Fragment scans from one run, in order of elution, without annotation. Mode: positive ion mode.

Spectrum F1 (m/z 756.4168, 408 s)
strong (>30%): 176.0386 490.1570 247.0759 201.1243 264.0976
medium (5-30%): 229.1187 200.1028 286.1418 129.1033 219.0780 315.1289 472.1524 284.1619 473.1361 189.0883 603.2432 375.1393 159.0927 227.1734 453.2323 357.1771 229.0646 357.1228 187.1461 191.0861 244.0974 177.0442 539.2390 474.2182 575.2536 342.2019 227.0644 359.1901 426.1683 316.1242 347.1435

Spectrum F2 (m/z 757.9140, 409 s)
strong (>30%): 176.0383 247.0767 490.1612 201.1229 264.1007 229.1152 375.1334 357.1226 472.1515 284.1602
medium (5-30%): 315.1331 219.0811 229.0644 491.1555 129.1016 244.0967 200.1019 275.2085 603.2471 473.1418 376.2545 385.2049 298.1053 159.0923 426.1552 248.0736 376.1371 286.1417 311.1335 227.1786 177.0384 312.1404 147.1147 285.1634 483.2937 585.2294

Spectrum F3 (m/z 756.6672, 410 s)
strong (>30%): 176.0382 490.1593 247.0750 201.1235 264.1011 229.1180
medium (5-30%): 219.0798 375.1322 472.1539 357.1203 286.1386 200.1023 284.1583 129.1019 244.0928 603.2404 473.1313 315.1294 199.1819 491.1608 357.1779 426.1624 409.1391 342.2025 311.1333 575.2526 585.2308 147.1123 523.3221 148.0434 408.1507 248.0766 385.2054 227.1765 428.2136 161.0943

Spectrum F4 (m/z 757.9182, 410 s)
strong (>30%): 176.0379 247.0754 490.1606 264.1007 201.1247 375.1331 244.0926
medium (5-30%): 219.0813 472.1491 129.1031 229.1184 603.2504 491.1629 200.1051 286.1412 199.1809 284.1604 357.1247 315.1297 311.1351 585.2385 473.1451 229.0647 159.0954 357.1776 376.1324 426.1607 187.1435 523.3335 148.0436 147.1135 275.2016 298.1020 358.1284 604.2467 347.1364

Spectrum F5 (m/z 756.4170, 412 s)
strong (>30%): 176.0383 247.0752 490.1591 201.1237 264.1008 375.1334 229.1177 219.0800 244.0929
medium (5-30%): 472.1485 129.1030 200.1034 199.1801 357.1222 603.2460 286.1386 315.1286 473.1373 491.1618 284.1596 342.2008 426.1596 357.1752 229.0634 147.1141 585.2336 227.1756 275.2071 187.1438 409.1326 311.1354 604.2423 575.2484 376.1348 246.0924 523.3231

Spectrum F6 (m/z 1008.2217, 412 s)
strong (>30%): 490.1594 603.2434 472.1481
medium (5-30%): 375.1373 491.1648 1008.2137 264.1006 247.0769 473.1500 576.2572 575.2467 604.2416 200.1040 176.0351 244.0945 229.0598 539.2634 315.1234 265.1056 219.0894 717.3300 427.1575 462.1600 605.2542 944.0106 216.0927 603.1763 426.1540 453.2484 886.3990 619.3736 944.9904 474.2273 945.0474 357.1195 718.3223

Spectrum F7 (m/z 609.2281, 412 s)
strong (>30%): 466.2291 155.1190 199.0738 266.1500 381.1370 284.1580 183.0777 467.2322
medium (5-30%): 200.1389 155.0837 183.1108 181.0613 138.0949 267.1529 294.1482 156.1234 312.1206 494.2321 448.2151 129.1073 382.1378 102.0616 312.1562 153.0677 294.1136 156.0825 315.1315 238.1532 279.0744 171.1135 383.1446 127.1149 146.0625 247.0737 495.2217 129.0625

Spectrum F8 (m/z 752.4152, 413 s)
strong (>30%): 176.0386 490.1576 247.0752 201.1237 375.1325 264.1005 244.0916 219.0798 199.1820 229.1192 129.1031
medium (5-30%): 472.1510 603.2435 229.0653 315.1269 200.1023 357.1218 284.1580 491.1620 286.1404 473.1426 575.2476 357.1725 159.0935 342.2046 311.1339 312.1483 385.2081 189.0879 148.0469 191.0852 302.1734 523.3279 183.0789 227.1745 716.3306

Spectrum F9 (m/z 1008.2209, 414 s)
strong (>30%): 490.1594 603.2377
medium (5-30%): 176.0408 491.1516 575.2502 375.1344 247.0737 472.1417 473.1450 1008.2091 604.2370 716.3234 357.1225 264.1022 129.1049 943.9977 219.0791 311.1324 347.1393 358.1222 426.1592 987.2168 965.5484 248.0793 492.1578 717.3015
weak (<5%): 244.0917 159.0910 357.1819 493.1545 245.1103 576.2647

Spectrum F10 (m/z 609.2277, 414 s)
strong (>30%): 466.2290 266.1495 199.0707 381.1406 183.0790 284.1600
medium (5-30%): 467.2339 155.0828 363.1317 448.2183 155.1186 267.1555 312.1141 181.0581 183.1127 382.1521 294.1092 266.1102 200.0766 139.0989 353.1469 138.0872 494.2205 129.1050 187.1493 398.1674 153.0609 490.1613 493.2379 511.2593 200.1358 102.0523 140.0699 311.1668 466.1808 166.0607

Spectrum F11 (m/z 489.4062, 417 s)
strong (>30%): 444.3518 445.3530
medium (5-30%): 446.3377 489.4097 230.9744 427.3546 259.1218 471.3985 133.0076 447.3534 255.9876 386.8618 448.3327 203.1202 451.1176 390.8151

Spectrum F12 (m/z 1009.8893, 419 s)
strong (>30%): 490.1594 603.2433 1008.2286 247.0703
medium (5-30%): 491.1585 375.1335 176.0391 219.0795 473.1347 604.2385 492.1582 474.1501 575.2560 1007.8891 264.1043 576.2549 472.1455 716.3289 605.2338 357.1278 409.1319 315.1201 244.0906 717.3247 426.1566 229.0601 275.2072 200.1057 606.2198 147.1125 493.1562 558.2188 483.2927 358.1236 312.1427 765.4919

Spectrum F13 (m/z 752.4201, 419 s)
strong (>30%): 176.0387 247.0741 490.1607 219.0810 201.1245 375.1339 229.1176 284.1562
medium (5-30%): 603.2463 200.1046 264.1025 286.1371 357.1223 244.0926 315.1310 129.1033 472.1469 311.1354 473.1339 491.1567 199.1820 342.2033 408.1508 187.1409 557.2340 347.1335 376.2530 575.2514 376.1165 275.2101 585.2377 159.0947 298.1024 426.1577 229.0641 604.2431

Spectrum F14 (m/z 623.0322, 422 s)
strong (>30%): 540.0067 623.0328 477.9888 558.0162
medium (5-30%): 393.9698 475.9932 455.9870 413.9754 541.0104 415.9721 331.9525 351.9599 289.9421 457.9818 353.9550 291.9367 395.9628
weak (<5%): 373.9646 287.9485 269.9390 329.9574

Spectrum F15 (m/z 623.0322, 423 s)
strong (>30%): 623.0311 540.0054 477.9887 558.0159
medium (5-30%): 393.9687 475.9949 455.9852 413.9777 415.9738 541.0076 331.9543 351.9606 478.9863 457.9810 289.9423
weak (<5%): 559.0184 395.9653 311.9456

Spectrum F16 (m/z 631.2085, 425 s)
strong (>30%): 533.2340
medium (5-30%): 534.2353 631.2105 551.2369 535.2425 306.1003 552.2569
weak (<5%): 222.1231 275.1136

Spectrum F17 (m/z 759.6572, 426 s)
strong (>30%): 176.0381 247.0745 490.1592 201.1249 229.1176 219.0797 375.1336 264.1006 472.1461
medium (5-30%): 244.0903 473.1363 284.1615 286.1384 129.1036 603.2413 187.1426 357.1772 491.1511 200.1046 199.1813 248.0781 229.0646 523.3212 177.0416 315.1264 298.1017 311.1332 148.0443 159.0919 385.2052 585.2310 147.1129 376.1377 492.1539 342.2012 483.2973

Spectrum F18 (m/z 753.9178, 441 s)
strong (>30%): 231.0792 201.1240 474.1634 244.0933 229.1195 176.0401 456.1535 359.1388 248.1080 315.1280 284.1590 129.1031 200.1016
medium (5-30%): 375.1336 247.0782 199.1810 490.1595 298.1033 475.1683 457.1360 341.1251 286.1411 342.2009 187.1458 189.0882 357.1216 232.0834 587.2459 264.0998 385.2090 101.0739 275.2057 219.0802 357.1767 227.1756 227.0645

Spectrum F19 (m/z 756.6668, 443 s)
strong (>30%): 201.1247 176.0377 244.0939 247.0735 231.0811 490.1621 129.1037 474.1634 264.1011 286.1368 200.1042 472.1473 284.1604 229.1214 315.1278 375.1296 219.0806
medium (5-30%): 199.1810 456.1514 342.2027 302.1699 475.1712 357.1749 603.2414 229.0671 491.1566 357.1204 298.1003 202.1284 523.3240 342.1216 173.1309 203.0842 248.1065 147.1139 187.1443

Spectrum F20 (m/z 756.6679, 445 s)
strong (>30%): 201.1239 176.0391 247.0741 231.0785 244.0941 199.1802 129.1042 264.1016 229.1191 490.1580 315.1308 474.1605
medium (5-30%): 187.1445 286.1408 284.1619 189.0877 375.1335 232.0848 219.0775 298.1012 359.1346 200.1020 357.1264 173.1293 101.0734 523.3268 248.1093 357.1784 457.1549 130.0895 342.2009 491.1467 475.1666 227.0655 311.1398 472.1454

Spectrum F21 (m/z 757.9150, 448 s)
strong (>30%): 176.0377 247.0740 219.0801 201.1217 490.1618 229.1201 264.1029 375.1273
medium (5-30%): 244.0901 284.1568 315.1297 357.1234 229.0620 231.0818 603.2489 246.0912 199.1842 129.1011 187.1480 491.1647 473.1473 130.0912 474.1612 226.1247 183.0764 286.1427 472.1552 101.0721 191.0801 541.2983 298.1042 342.1984 147.1137 376.2546 189.0907 429.2246

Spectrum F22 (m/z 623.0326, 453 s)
strong (>30%): 540.0057 623.0316 477.9896 558.0167
medium (5-30%): 475.9924 393.9695 455.9870 415.9722 413.9763 541.0077 331.9523 351.9576 457.9828 289.9455 269.9367 353.9558
weak (<5%): 395.9642 290.9274 204.9729 478.9882 329.9580 291.9364 352.9439 333.9506 371.9671

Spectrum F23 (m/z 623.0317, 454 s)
strong (>30%): 540.0056 623.0317 477.9883 558.0165
medium (5-30%): 393.9684 475.9936 455.9874 413.9781 415.9732 331.9563 541.0098 351.9597 457.9834 289.9432 395.9662 290.9244 287.9469 373.9585
weak (<5%): 329.9568 311.9473 353.9538 559.0193 291.9390 411.9782 352.9435 333.9494

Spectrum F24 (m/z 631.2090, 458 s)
strong (>30%): 533.2323
medium (5-30%): 534.2305 631.2166 488.2101 222.1206 403.1310 229.1544 351.1665 211.1416 533.1660 323.0786 526.2108 334.0945 275.1189 277.2513 310.9560 475.0593 167.0370 411.0408 551.2385 368.2345 230.0471 555.1642

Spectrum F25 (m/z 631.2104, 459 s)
strong (>30%): 533.2322
medium (5-30%): 534.2329 631.2198 403.1176 174.9732 222.1257 306.1019 488.2094 178.1196 135.0869
weak (<5%): 333.0925 225.0478 489.2253 272.1201 331.1644 520.2403

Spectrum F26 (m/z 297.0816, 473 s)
strong (>30%): 283.0288 267.0008 225.0430
medium (5-30%): 285.0310 284.0299 265.0181 281.0383 268.0013 282.0550 223.0327 96.0598 235.1341 248.9828 268.9892 191.0020 194.9281 269.9900 125.0948

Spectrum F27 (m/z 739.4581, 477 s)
strong (>30%): 247.0751 332.1630 360.1577 176.0385 219.0800
medium (5-30%): 365.2184 272.1632 333.1615 268.1613 185.1280 258.1407 314.1544 249.0766 248.0837 242.1856 218.1532 185.1687 178.0345 183.0801 342.2030 459.2212 254.1522 361.1602 157.1372 413.2573 165.0655 484.3095 221.0653 478.3029 737.5013 166.0706 129.0991 371.2311 437.1937 725.5139 342.1418

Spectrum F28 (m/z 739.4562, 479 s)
strong (>30%): 247.0744 332.1605 176.0382 360.1571
medium (5-30%): 129.1032 219.0805 248.0759 361.1626 365.2203 242.1866 254.1484 218.1494 459.2278 333.1658 296.1630 157.1353 371.2318 130.0881 229.0698 627.4295 177.0379 593.3218 147.1137 343.2402 314.1547 478.3093 385.2425 366.2232 268.1629 249.0804 539.3947 706.4282 441.2147 355.2414 362.1505 484.3133

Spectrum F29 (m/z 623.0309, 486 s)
strong (>30%): 540.0062 623.0320 477.9894 558.0165
medium (5-30%): 393.9705 475.9937 455.9862 413.9760 415.9720 541.0100 331.9520 351.9579 289.9463 457.9820 478.9908
weak (<5%): 287.9488 353.9512 290.9280 559.0176 329.9570 125.9950 395.9662 333.9496 352.9448

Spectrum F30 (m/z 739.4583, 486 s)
strong (>30%): 247.0754 360.1578 332.1638 176.0390
medium (5-30%): 219.0797 129.1042 361.1619 218.1474 459.2291 272.1588 333.1646 365.2219 296.1567 242.1846 248.0802 314.1526 229.0637 268.1646 478.2988 626.4216 371.2265 249.0683 385.2421 706.4213 593.3275 213.1584 157.1328 362.1591 460.2407 254.1555
weak (<5%): 258.1470 240.1315 357.2459 197.1633 120.0826 243.1897

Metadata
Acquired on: maXis
Run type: blank
Method: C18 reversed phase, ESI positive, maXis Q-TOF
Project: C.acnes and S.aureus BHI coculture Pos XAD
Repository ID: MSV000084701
